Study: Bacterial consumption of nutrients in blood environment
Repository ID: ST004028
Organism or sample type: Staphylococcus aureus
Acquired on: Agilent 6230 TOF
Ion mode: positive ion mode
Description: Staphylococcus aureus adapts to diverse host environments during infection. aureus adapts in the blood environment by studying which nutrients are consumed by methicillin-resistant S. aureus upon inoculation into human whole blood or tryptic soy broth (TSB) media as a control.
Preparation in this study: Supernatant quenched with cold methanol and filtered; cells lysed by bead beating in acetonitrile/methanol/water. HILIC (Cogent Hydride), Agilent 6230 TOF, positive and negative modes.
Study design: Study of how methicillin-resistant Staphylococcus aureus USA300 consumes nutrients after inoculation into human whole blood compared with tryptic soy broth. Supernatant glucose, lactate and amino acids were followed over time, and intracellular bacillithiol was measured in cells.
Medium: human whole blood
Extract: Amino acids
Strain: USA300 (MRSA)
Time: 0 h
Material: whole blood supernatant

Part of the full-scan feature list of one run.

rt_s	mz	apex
702	110.070	9.1e4
703	134.110	1.3e5
706	349.235	5.0e5
706	371.218	1.3e5
706	213.078	1.0e5
706	292.202	7.4e4
707	197.107	1.9e5
710	133.098	2.9e6
710	116.071	3.6e5
710	70.065	1.7e5
710	155.059	5.7e4
710	115.086	5.4e4
713	175.121	9.0e6
714	365.192	6.0e4
715	94.065	2.3e5
715	309.169	5.2e4
718	695.341	7.5e4
719	147.114	1.3e7
719	130.087	7.3e5
719	84.081	6.9e5
719	149.129	2.7e5
719	315.204	1.6e5
719	527.256	1.5e5
719	169.096	1.2e5
719	359.169	1.1e5
719	129.103	8.3e4
719	191.079	8.2e4
719	337.186	7.1e4
719	131.105	6.6e4
719	516.261	6.2e4
719	293.221	5.5e4
721	170.095	4.2e5
721	189.138	3.7e5
721	121.117	6.3e4
721	143.120	5.5e4
722	174.126	2.3e5
722	192.078	5.0e4
723	188.142	5.8e5
723	161.130	1.6e5
723	712.411	5.3e4
724	203.153	3.9e5
724	383.153	5.9e4
727	89.508	6.5e4
728	227.115	1.1e5
728	120.104	5.1e4
728	152.071	4.9e4
729	110.021	1.2e5
731	112.061	1.2e5
732	269.164	1.4e5
732	263.640	5.6e4
733	243.110	1.8e5
733	135.087	4.9e4
738	214.095	6.4e4
739	243.105	1.8e5
739	168.053	1.2e5
739	127.029	1.1e5
739	245.120	7.6e4
739	228.105	6.3e4
739	184.549	5.6e4
739	83.056	4.9e4
739	176.042	4.9e4
740	185.068	2.9e5
740	226.094	1.4e5
740	231.108	7.6e4
740	187.074	5.6e4
744	122.548	9.4e4
745	213.056	8.7e4
745	172.028	4.9e4
746	230.074	1.3e5
746	208.044	9.0e4
746	167.015	7.5e4
746	192.540	7.4e4
746	343.708	5.8e4
747	201.047	8.9e5
747	143.003	6.6e5
747	184.031	3.5e5
747	288.684	3.4e5
747	576.353	2.7e5
747	84.960	1.8e5
747	260.092	1.3e5
747	244.095	1.2e5
747	331.006	9.4e4
747	61.008	6.1e4
748	242.074	8.4e5
748	225.058	4.0e5
748	125.987	7.9e4
748	313.990	5.3e4
750	245.115	7.2e4
750	374.693	6.5e4
750	315.028	6.3e4
750	228.100	5.3e4
751	243.103	1.7e5
751	227.091	4.9e4
753	183.613	9.9e4
754	366.217	5.1e4
756	686.400	5.3e4
760	223.629	1.1e5
762	243.157	1.3e5
762	236.154	7.0e4
764	157.171	1.5e5
766	263.178	2.5e5
768	227.658	5.9e4
769	231.626	5.1e4
770	266.165	5.2e4
771	149.020	1.5e5
772	311.024	9.1e4
772	294.009	5.5e4
773	207.066	4.5e5
773	179.071	3.8e5
773	103.123	1.4e5
773	309.028	7.9e4
773	292.012	5.6e4
773	250.985	5.4e4
773	252.982	5.4e4
776	188.179	9.1e4
776	208.058	6.1e4
777	195.066	1.3e5
778	167.069	5.0e4
779	142.589	1.2e5
780	189.162	6.4e4
781	442.223	7.4e4
782	72.081	1.2e5
783	241.110	5.3e4
783	221.116	5.0e4
783	158.005	5.0e4
783	269.112	5.0e4
785	265.115	8.2e5
785	259.170	1.0e5
785	199.030	6.7e4
785	327.687	6.6e4
786	141.103	5.3e4
786	291.487	5.0e4
788	75.097	7.9e4
791	146.166	7.0e5
791	259.632	1.0e5
792	247.662	7.1e4
794	160.181	1.8e5
795	75.077	8.0e4
801	133.133	4.2e5
803	296.309	1.4e5
803	148.658	7.5e4
807	203.225	1.5e5
836	587.295	5.2e4
837	384.542	8.5e4
837	576.306	6.1e4
909	143.065	5.3e4
944	122.548	8.6e4
1038	197.106	1.3e5
1079	197.105	1.3e5
1101	269.113	6.3e4
1107	197.114	1.3e5
1111	197.079	1.0e5
1119	197.105	1.2e5
1122	197.079	9.8e4
1147	106.086	9.3e4
1170	197.114	1.3e5
1186	269.115	5.3e4
1206	197.114	1.3e5
1224	197.105	1.2e5
1224	269.115	5.1e4
1230	197.079	1.0e5
1256	122.548	8.4e4
1259	197.105	1.3e5
1262	197.079	9.9e4
1266	197.114	1.2e5
1295	197.079	1.0e5
1297	197.114	1.3e5
1297	269.116	5.3e4
1313	197.079	1.0e5
1319	269.115	5.2e4
1325	197.105	1.3e5
1335	197.079	1.0e5
1341	197.114	1.3e5
1348	269.115	6.3e4
1354	197.105	1.3e5
1367	269.115	6.1e4
1401	197.105	1.3e5
1407	197.114	1.3e5
1415	197.079	9.8e4
1426	197.106	1.4e5
